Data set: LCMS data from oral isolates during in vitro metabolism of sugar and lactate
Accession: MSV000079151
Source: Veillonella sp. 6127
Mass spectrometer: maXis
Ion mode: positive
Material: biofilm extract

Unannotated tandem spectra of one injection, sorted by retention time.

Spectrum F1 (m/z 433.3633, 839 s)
m_z = { 433.3658,431.4850,431.2953,431.1997,367.1768,320.8635,301.2157,294.9393,265.9681,228.9603,227.9523,226.9521,173.0847,158.9648,150.1266,129.9921 };
ab = { 100,5,10,8,11,15,10,8,11,18,20,65,11,27,12,11 };

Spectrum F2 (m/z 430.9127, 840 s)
m_z = { 429.3626,429.3173,429.2348,428.3859,428.3012,373.3496,371.1651,368.9446,362.9901,362.9229,295.9370,294.9450,230.0728,227.0490,226.9502,218.9212,217.1022,158.9641,151.1305,150.1242,133.1033,123.9399 };
ab = { 6,4,5,6,6,6,6,6,4,15,7,4,5,3,100,5,6,17,5,8,7,8 };

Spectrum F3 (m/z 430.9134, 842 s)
m_z = { 429.3212,374.3542,373.3459,365.1316,362.9065,361.2553,294.9346,279.1092,262.9484,240.1609,237.2460,229.0896,227.9524,227.0848,226.9491,225.0799,207.1776,197.9778,159.9635,158.9622,137.1354 };
ab = { 8,8,6,7,9,8,5,9,9,7,10,8,8,10,100,5,7,9,9,16,13 };

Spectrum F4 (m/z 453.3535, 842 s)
m_z = { 453.3543,451.6578,451.3607,451.2730,450.3771,434.3295,427.3441,412.9688,411.3082,409.3368,406.9686,383.2630,317.1720,314.9960,284.3101,271.2127,256.2621,242.1389,240.7411,228.2289,226.9559,216.9264,163.1492,159.1139,134.9996 };
ab = { 100,12,18,11,16,12,10,8,8,14,11,8,9,8,11,11,9,7,13,12,9,16,13,16,10 };

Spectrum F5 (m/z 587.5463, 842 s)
m_z = { 587.5450,585.5341,585.4734,585.3985,550.8784,550.5328,549.3520,521.3843,511.3581,392.9629,382.9865,381.0105,343.2233,315.0003,313.0210,307.1576,303.2014,299.1697,275.1897,272.9821,229.1981,199.0237,190.1405,180.1729,150.1289,148.9341,135.0020,129.9875 };
ab = { 100,13,37,16,10,11,10,10,11,13,24,10,11,12,10,12,11,11,17,12,14,13,14,14,35,11,10,13 };

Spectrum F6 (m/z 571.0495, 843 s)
m_z = { 571.0555,569.4414,546.8685,532.5400,531.5328,530.9802,530.5221,529.8206,528.3923,526.3813,487.3181,472.3047,328.2295,296.9100,289.1832,282.8891,242.9354,233.1044,226.2189,216.9265,216.1092,203.1440,184.8890,162.0494,158.9633,151.1329,135.0945,111.0023 };
ab = { 36,30,12,12,26,13,100,13,11,13,11,12,10,12,12,11,12,11,13,12,11,13,12,11,21,12,11,13 };

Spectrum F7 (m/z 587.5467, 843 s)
m_z = { 587.5447,585.5991,585.4553,585.3981,584.8695,542.4008,541.3995,529.4219,526.5227,519.1597,517.3927,448.9421,437.1793,380.9443,380.9171,364.1206,343.9352,315.1195,315.0001,305.1729,299.1603,285.2134,281.1477,232.0936,217.1050,175.0802,150.1276,135.0004 };
ab = { 100,10,40,11,10,9,10,9,10,9,13,9,10,10,9,9,9,9,9,10,11,9,12,10,9,10,22,12 };

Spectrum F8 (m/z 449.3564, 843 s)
m_z = { 449.3587,447.6906,447.3916,447.2485,446.3651,426.3280,381.3017,379.0162,355.2207,324.8991,315.1902,311.9303,310.9364,283.1802,265.9565,256.2689,243.9383,242.2843,228.2288,226.9491,158.9606,150.1314,135.0012,110.1004,107.9662 };
ab = { 100,9,10,5,6,12,6,9,8,7,7,11,9,13,10,8,32,9,10,12,11,10,12,11,7 };

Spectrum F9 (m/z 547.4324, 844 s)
m_z = { 547.4304,545.4822,545.4341,545.3612,544.4885,544.3534,539.6968,529.5181,528.5110,510.5302,509.5444,503.3606,500.8588,499.9862,487.4129,477.3611,425.3098,413.9155,333.1696,326.8715,298.3440,296.3183,287.1763,284.2899,270.9862,236.9180,226.9468,177.1668 };
ab = { 100,37,21,31,20,21,29,26,21,43,24,28,22,21,24,25,33,29,23,20,61,31,21,40,26,28,26,25 };

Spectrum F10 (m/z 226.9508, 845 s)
m_z = { 225.1395,225.1067,212.1194,211.1206,197.1078,196.0976,187.2208,186.9785,185.0621,184.2027,167.1765,167.1456,158.9645,147.1059,143.9607,143.1619,142.1564,128.1402,114.9537,111.1155,100.0756 };
ab = { 28,52,66,42,62,55,32,41,23,95,55,53,100,56,57,51,51,55,53,67,69 };

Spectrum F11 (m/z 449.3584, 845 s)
m_z = { 449.3610,447.4000,447.3465,447.2821,383.0057,382.1182,379.9156,358.8609,340.9704,338.2344,313.0314,282.9726,243.9431,227.9252,226.9516,207.0257,135.0042 };
ab = { 100,5,9,8,5,4,6,6,5,6,5,4,7,3,17,7,6 };

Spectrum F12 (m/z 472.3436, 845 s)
m_z = { 472.3376,470.3892,470.3286,469.4413,469.4024,447.3326,433.0113,432.4069,429.3045,344.2157,336.9253,333.9583,306.9067,290.9830,271.9767,270.9765,265.9604,260.1703,259.1658,226.9604,225.0141,218.9151,200.9516,200.8697,197.9721,174.0783,163.1101,135.0011 };
ab = { 48,22,12,15,13,10,18,11,10,14,13,12,11,15,14,29,23,26,100,12,12,13,27,17,14,13,12,32 };
